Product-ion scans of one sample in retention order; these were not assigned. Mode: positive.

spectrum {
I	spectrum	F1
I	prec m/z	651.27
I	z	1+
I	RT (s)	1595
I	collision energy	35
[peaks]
414.14 <129>
415.19 <191>
497.20 <71>
514.12 <81>
515.25 <145>
606.25 <52>
633.40 <126>
634.25 <999>
}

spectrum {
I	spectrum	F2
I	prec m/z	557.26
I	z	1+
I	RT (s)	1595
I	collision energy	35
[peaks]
394.26 <192>
420.16 <999>
538.51 <75>
539.17 <292>
}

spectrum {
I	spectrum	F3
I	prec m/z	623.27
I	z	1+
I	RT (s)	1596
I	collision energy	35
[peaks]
460.22 <54>
468.19 <73>
577.27 <63>
587.15 <126>
605.22 <999>
606.23 <296>
}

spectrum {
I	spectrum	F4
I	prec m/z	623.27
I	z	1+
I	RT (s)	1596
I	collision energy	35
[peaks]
469.24 <50>
578.45 <46>
588.10 <138>
606.15 <999>
}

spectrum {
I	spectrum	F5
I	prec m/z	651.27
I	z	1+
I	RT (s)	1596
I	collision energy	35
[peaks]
414.27 <307>
496.23 <82>
514.12 <191>
605.34 <57>
632.35 <101>
633.24 <999>
}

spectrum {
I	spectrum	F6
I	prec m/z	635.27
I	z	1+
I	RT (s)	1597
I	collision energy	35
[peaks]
468.20 <65>
617.22 <999>
}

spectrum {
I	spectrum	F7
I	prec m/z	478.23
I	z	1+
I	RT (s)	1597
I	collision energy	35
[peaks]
195.17 <73>
213.10 <430>
381.20 <82>
407.24 <480>
424.99 <754>
441.72 <88>
442.79 <999>
459.63 <77>
460.27 <516>
461.02 <196>
}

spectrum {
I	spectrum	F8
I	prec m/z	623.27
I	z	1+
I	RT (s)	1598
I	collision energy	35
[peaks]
460.20 <63>
468.12 <85>
577.25 <64>
587.18 <121>
588.22 <48>
605.18 <999>
606.21 <320>
}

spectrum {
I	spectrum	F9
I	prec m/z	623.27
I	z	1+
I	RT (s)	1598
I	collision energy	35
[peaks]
469.17 <51>
578.42 <60>
588.23 <127>
606.19 <999>
}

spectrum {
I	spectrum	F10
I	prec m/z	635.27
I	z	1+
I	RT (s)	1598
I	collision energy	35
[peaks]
468.16 <56>
617.25 <999>
}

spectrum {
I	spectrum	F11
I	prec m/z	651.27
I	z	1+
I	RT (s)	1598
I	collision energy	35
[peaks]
414.19 <249>
496.22 <66>
514.14 <181>
605.19 <62>
633.15 <999>
}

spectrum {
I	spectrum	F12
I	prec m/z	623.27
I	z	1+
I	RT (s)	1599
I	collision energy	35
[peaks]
462.23 <41>
470.14 <51>
579.17 <83>
589.17 <139>
606.52 <164>
607.25 <999>
}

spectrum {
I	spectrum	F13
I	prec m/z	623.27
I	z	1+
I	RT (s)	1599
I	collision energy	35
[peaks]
460.22 <67>
468.16 <79>
577.23 <66>
587.21 <126>
605.23 <999>
606.20 <319>
}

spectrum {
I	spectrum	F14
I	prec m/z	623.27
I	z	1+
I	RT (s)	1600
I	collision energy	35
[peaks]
469.14 <54>
578.25 <60>
588.18 <110>
606.07 <999>
}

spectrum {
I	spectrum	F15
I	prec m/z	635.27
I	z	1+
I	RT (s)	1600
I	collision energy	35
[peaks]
468.22 <66>
617.23 <999>
}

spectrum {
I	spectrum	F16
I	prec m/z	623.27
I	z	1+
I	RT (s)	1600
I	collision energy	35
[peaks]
469.25 <44>
470.29 <50>
579.29 <70>
589.23 <126>
606.48 <288>
607.21 <999>
}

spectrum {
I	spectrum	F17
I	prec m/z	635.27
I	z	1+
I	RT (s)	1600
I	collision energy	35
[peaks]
469.15 <42>
618.18 <999>
}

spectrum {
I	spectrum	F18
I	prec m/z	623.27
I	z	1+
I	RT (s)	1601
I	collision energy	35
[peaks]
460.23 <68>
468.14 <80>
577.29 <67>
587.24 <112>
605.18 <999>
606.24 <298>
}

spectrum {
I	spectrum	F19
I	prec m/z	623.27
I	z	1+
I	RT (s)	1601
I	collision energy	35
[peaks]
461.27 <43>
469.26 <57>
578.38 <56>
588.19 <113>
606.15 <999>
}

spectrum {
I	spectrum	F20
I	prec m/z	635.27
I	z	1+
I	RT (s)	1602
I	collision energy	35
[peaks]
468.19 <62>
617.20 <999>
}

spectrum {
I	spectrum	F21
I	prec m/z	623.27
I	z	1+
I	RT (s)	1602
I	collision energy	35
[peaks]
462.33 <40>
470.18 <57>
579.26 <65>
589.32 <121>
605.34 <47>
606.46 <279>
607.23 <999>
}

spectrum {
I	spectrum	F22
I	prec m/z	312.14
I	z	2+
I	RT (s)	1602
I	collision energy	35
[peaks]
164.15 <48>
281.12 <45>
289.25 <843>
294.17 <46>
298.25 <278>
303.08 <999>
303.72 <49>
460.18 <44>
}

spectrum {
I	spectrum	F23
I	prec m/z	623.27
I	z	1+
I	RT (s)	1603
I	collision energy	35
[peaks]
460.24 <75>
468.13 <81>
577.25 <63>
587.10 <104>
588.21 <41>
605.21 <999>
606.28 <291>
}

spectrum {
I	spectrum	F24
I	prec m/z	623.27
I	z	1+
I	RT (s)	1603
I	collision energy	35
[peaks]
461.27 <43>
469.14 <60>
578.34 <73>
588.13 <117>
605.53 <159>
606.22 <999>
}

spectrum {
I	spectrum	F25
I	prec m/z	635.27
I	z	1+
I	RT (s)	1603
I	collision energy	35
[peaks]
468.17 <66>
617.16 <999>
}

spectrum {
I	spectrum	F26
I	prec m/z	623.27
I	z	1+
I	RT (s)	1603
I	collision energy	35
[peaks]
462.29 <46>
470.22 <47>
579.25 <61>
589.20 <82>
606.37 <263>
607.24 <999>
}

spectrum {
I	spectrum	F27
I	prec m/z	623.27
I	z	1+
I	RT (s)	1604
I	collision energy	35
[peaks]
460.18 <74>
468.15 <70>
577.25 <74>
587.15 <99>
605.18 <999>
606.19 <331>
}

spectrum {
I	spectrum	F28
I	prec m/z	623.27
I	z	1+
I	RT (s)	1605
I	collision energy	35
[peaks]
461.36 <47>
469.27 <54>
578.27 <69>
588.31 <83>
606.17 <999>
}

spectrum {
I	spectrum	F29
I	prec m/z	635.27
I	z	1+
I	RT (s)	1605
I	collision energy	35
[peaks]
468.18 <63>
617.24 <999>
}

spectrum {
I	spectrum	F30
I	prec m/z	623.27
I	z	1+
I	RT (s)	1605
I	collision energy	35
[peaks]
470.20 <44>
579.33 <47>
589.19 <77>
607.13 <999>
}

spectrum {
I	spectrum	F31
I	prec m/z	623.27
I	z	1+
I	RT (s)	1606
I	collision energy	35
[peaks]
460.24 <65>
468.14 <85>
577.25 <56>
587.17 <101>
605.23 <999>
606.18 <311>
}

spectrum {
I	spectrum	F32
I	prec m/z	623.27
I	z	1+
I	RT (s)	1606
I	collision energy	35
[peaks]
461.21 <47>
469.16 <68>
578.20 <68>
588.19 <95>
606.16 <999>
}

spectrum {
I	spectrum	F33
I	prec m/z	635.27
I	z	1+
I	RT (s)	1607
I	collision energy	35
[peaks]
468.28 <60>
617.21 <999>
}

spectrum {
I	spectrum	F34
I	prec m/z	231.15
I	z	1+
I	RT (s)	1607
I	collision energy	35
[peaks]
74.04 <316>
83.10 <201>
99.11 <43>
103.99 <146>
122.04 <61>
149.05 <999>
157.91 <162>
}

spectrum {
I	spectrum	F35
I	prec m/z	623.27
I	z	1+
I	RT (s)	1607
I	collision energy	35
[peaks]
460.24 <73>
468.15 <76>
486.21 <40>
577.30 <62>
587.16 <91>
605.18 <999>
606.26 <281>
}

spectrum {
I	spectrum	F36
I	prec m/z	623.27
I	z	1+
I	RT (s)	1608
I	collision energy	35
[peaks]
469.20 <57>
578.23 <70>
588.19 <86>
606.17 <999>
}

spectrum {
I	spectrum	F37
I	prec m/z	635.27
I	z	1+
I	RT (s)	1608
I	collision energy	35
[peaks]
468.20 <73>
617.21 <999>
}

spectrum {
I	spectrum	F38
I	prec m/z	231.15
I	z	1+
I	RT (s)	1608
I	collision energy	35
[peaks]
74.03 <325>
83.02 <209>
99.07 <46>
104.11 <157>
122.07 <62>
149.10 <999>
157.97 <165>
}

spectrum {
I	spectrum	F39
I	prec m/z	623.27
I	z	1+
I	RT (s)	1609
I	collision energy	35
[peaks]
460.23 <62>
468.10 <69>
577.29 <62>
587.18 <95>
605.15 <999>
606.21 <299>
}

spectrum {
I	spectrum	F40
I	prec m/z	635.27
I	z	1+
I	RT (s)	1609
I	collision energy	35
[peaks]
468.18 <62>
617.17 <999>
}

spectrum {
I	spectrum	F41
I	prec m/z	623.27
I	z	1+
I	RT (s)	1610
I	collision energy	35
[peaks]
461.30 <47>
469.27 <56>
578.18 <81>
588.25 <96>
606.16 <999>
}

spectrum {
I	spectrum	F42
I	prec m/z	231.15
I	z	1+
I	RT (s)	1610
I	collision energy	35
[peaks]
74.02 <341>
83.09 <193>
104.10 <163>
122.04 <51>
149.08 <999>
158.06 <170>
186.07 <59>
213.07 <46>
}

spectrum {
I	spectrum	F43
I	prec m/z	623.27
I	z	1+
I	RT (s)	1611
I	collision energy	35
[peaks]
460.21 <59>
468.10 <70>
577.21 <67>
587.18 <91>
605.14 <999>
606.22 <315>
}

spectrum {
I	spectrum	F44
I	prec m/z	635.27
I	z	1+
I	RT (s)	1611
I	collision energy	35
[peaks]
468.17 <60>
617.19 <999>
}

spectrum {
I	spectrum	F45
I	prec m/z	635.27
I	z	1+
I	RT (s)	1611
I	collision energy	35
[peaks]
469.27 <48>
618.21 <999>
}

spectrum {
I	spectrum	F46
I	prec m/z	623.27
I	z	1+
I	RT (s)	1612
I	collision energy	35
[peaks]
461.30 <46>
469.24 <67>
578.29 <71>
588.24 <98>
605.47 <131>
606.18 <999>
}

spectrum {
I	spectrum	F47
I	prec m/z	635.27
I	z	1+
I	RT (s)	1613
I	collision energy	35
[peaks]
468.19 <67>
615.21 <41>
617.18 <999>
618.26 <323>
}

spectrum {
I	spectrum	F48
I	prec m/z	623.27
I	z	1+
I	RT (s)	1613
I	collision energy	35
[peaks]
460.22 <60>
468.10 <81>
577.22 <68>
587.14 <108>
605.18 <999>
}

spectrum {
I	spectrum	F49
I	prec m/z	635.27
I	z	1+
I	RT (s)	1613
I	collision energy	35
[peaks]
469.26 <43>
618.18 <999>
}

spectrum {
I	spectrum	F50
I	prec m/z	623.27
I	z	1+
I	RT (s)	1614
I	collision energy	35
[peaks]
461.22 <52>
469.27 <67>
578.38 <57>
588.38 <99>
605.32 <91>
606.23 <999>
}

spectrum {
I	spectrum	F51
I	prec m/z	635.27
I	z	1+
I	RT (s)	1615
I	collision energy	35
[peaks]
468.22 <79>
615.17 <44>
617.23 <999>
618.21 <317>
}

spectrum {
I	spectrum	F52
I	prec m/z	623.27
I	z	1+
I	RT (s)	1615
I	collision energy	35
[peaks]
460.27 <62>
468.11 <80>
577.25 <71>
587.13 <111>
605.15 <999>
}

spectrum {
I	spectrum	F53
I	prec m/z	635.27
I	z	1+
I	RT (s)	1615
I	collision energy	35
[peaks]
469.27 <47>
618.21 <999>
}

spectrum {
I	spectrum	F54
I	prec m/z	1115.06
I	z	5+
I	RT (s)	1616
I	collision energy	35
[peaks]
1080.98 <392>
1081.66 <224>
1278.94 <330>
1323.61 <214>
1327.77 <414>
1331.22 <303>
1347.73 <274>
1348.51 <245>
1352.01 <999>
1352.93 <934>
1356.39 <488>
1365.03 <545>
1368.40 <629>
1369.22 <278>
}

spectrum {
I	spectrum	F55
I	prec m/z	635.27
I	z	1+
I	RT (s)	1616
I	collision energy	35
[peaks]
468.16 <83>
605.20 <47>
615.19 <48>
616.65 <133>
617.29 <999>
618.23 <356>
}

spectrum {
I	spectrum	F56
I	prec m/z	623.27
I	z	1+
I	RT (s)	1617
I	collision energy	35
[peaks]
460.28 <67>
468.16 <72>
577.29 <60>
587.17 <106>
605.13 <999>
}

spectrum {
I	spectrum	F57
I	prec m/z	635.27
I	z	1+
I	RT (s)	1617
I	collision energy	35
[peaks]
469.17 <49>
618.14 <999>
}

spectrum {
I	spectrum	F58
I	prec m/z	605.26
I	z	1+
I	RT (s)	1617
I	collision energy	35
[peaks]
543.28 <90>
587.19 <999>
}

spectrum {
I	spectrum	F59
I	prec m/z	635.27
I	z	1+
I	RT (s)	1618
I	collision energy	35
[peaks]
468.20 <76>
615.21 <77>
617.17 <999>
618.26 <303>
}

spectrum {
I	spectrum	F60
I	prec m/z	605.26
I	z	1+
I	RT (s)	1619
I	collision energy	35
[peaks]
543.31 <93>
587.26 <999>
}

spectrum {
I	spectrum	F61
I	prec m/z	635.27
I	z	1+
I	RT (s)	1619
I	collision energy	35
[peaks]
469.16 <56>
617.58 <135>
618.25 <999>
}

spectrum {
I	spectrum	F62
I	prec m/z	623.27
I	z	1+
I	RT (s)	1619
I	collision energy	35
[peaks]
460.24 <125>
468.18 <97>
486.22 <55>
577.20 <74>
587.22 <92>
605.15 <999>
}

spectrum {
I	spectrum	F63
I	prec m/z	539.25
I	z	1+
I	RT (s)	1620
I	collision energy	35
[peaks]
189.17 <110>
197.14 <778>
207.19 <305>
211.22 <151>
213.29 <302>
237.20 <183>
255.03 <999>
273.20 <394>
291.11 <511>
455.33 <225>
503.27 <145>
520.31 <144>
521.12 <896>
530.11 <196>
}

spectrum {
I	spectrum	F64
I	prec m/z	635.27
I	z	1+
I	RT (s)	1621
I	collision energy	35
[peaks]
468.19 <85>
498.12 <44>
605.16 <75>
615.22 <275>
616.68 <325>
617.31 <999>
618.22 <399>
}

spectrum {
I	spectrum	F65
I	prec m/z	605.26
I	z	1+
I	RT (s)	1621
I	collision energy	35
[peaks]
543.29 <88>
587.17 <999>
}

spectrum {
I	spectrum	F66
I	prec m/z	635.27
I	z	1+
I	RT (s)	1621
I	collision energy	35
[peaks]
469.27 <50>
618.23 <999>
}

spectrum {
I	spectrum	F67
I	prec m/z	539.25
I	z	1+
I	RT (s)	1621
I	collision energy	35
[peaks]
189.17 <279>
197.11 <999>
207.20 <574>
211.21 <157>
213.18 <291>
237.27 <162>
255.01 <865>
273.14 <485>
291.23 <671>
455.25 <261>
502.92 <141>
520.16 <190>
521.19 <995>
529.99 <196>
}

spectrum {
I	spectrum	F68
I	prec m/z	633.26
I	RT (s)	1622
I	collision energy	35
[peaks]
396.27 <122>
466.29 <72>
472.22 <44>
605.29 <232>
615.15 <999>
}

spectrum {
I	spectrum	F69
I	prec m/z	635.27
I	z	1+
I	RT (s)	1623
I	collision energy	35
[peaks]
396.29 <60>
468.19 <68>
605.20 <96>
615.21 <414>
616.38 <248>
617.26 <999>
618.28 <321>
}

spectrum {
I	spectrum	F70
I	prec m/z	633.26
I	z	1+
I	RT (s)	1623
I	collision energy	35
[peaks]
396.17 <137>
466.27 <78>
605.21 <190>
615.15 <999>
}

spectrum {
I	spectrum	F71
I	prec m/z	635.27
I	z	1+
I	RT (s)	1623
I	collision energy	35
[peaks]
469.16 <44>
618.18 <999>
}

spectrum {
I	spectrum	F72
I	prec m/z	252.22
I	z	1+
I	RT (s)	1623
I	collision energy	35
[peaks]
207.15 <999>
234.13 <129>
}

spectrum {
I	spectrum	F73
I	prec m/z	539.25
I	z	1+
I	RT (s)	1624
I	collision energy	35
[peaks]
179.13 <170>
189.14 <384>
197.15 <999>
207.12 <884>
213.23 <99>
255.19 <327>
273.13 <659>
291.24 <557>
455.24 <550>
481.15 <126>
503.12 <113>
520.63 <296>
521.37 <456>
529.62 <116>
}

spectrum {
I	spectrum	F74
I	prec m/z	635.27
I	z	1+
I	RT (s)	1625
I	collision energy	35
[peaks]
396.22 <63>
466.22 <48>
468.23 <71>
472.24 <52>
589.24 <45>
605.18 <86>
606.24 <47>
607.21 <44>
615.24 <542>
616.42 <269>
617.23 <999>
618.27 <345>
}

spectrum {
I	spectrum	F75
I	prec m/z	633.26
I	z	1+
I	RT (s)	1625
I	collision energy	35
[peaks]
396.21 <145>
466.28 <93>
605.22 <226>
615.18 <999>
}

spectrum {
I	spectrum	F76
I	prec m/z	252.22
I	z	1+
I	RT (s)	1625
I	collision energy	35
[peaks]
207.09 <999>
234.09 <78>
}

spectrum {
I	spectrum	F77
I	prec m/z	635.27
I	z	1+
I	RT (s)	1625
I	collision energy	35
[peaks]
469.23 <45>
618.22 <999>
}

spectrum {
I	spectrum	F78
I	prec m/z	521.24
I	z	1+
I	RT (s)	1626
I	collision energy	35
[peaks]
255.19 <999>
273.21 <137>
315.28 <44>
477.21 <48>
485.17 <54>
502.34 <49>
503.27 <167>
}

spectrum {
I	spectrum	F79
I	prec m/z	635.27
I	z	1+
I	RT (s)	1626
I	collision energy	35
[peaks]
396.22 <50>
468.20 <72>
472.21 <46>
605.12 <110>
606.27 <44>
607.25 <43>
615.20 <375>
616.43 <238>
617.25 <999>
618.23 <338>
}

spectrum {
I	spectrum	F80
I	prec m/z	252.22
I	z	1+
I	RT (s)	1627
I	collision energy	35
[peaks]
207.18 <999>
234.06 <76>
}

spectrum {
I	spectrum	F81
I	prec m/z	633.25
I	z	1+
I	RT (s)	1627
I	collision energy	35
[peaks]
396.29 <120>
466.25 <81>
587.23 <43>
605.22 <339>
615.14 <999>
}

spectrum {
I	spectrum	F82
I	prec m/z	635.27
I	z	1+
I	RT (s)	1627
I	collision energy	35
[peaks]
469.19 <48>
608.38 <41>
617.58 <139>
618.22 <999>
}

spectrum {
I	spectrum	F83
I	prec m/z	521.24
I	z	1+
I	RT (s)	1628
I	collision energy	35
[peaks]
255.20 <999>
273.25 <140>
315.36 <43>
477.24 <43>
485.22 <49>
502.21 <48>
503.25 <160>
}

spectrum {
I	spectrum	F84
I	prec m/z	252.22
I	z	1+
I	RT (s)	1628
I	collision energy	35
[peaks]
207.12 <999>
208.14 <58>
233.12 <120>
234.14 <53>
}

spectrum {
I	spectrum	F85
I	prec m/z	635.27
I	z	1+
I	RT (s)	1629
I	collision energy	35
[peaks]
468.15 <71>
607.23 <44>
617.20 <999>
}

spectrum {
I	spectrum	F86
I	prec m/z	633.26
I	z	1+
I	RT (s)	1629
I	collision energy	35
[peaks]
396.17 <97>
466.28 <68>
587.34 <91>
605.17 <472>
615.17 <999>
}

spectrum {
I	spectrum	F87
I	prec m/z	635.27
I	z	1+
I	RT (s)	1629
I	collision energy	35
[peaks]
469.23 <51>
618.19 <999>
}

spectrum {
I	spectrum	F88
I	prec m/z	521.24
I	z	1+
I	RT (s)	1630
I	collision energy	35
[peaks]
199.20 <41>
255.19 <999>
273.16 <168>
315.21 <41>
485.25 <65>
502.19 <73>
503.15 <195>
}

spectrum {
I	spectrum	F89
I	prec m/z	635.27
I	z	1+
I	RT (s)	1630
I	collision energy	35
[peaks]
468.17 <77>
605.15 <79>
615.20 <129>
617.16 <999>
618.24 <290>
}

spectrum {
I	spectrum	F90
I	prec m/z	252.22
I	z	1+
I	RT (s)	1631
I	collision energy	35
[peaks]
207.09 <999>
234.09 <91>
}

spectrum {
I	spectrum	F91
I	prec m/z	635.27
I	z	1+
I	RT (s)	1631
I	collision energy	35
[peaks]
469.24 <45>
618.27 <999>
}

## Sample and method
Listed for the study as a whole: Physcomitrium patens, blank sample
Instrument: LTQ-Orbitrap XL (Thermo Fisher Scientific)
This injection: treatment: control; organism: Physcomitrium patens; strain: Gransden
Project: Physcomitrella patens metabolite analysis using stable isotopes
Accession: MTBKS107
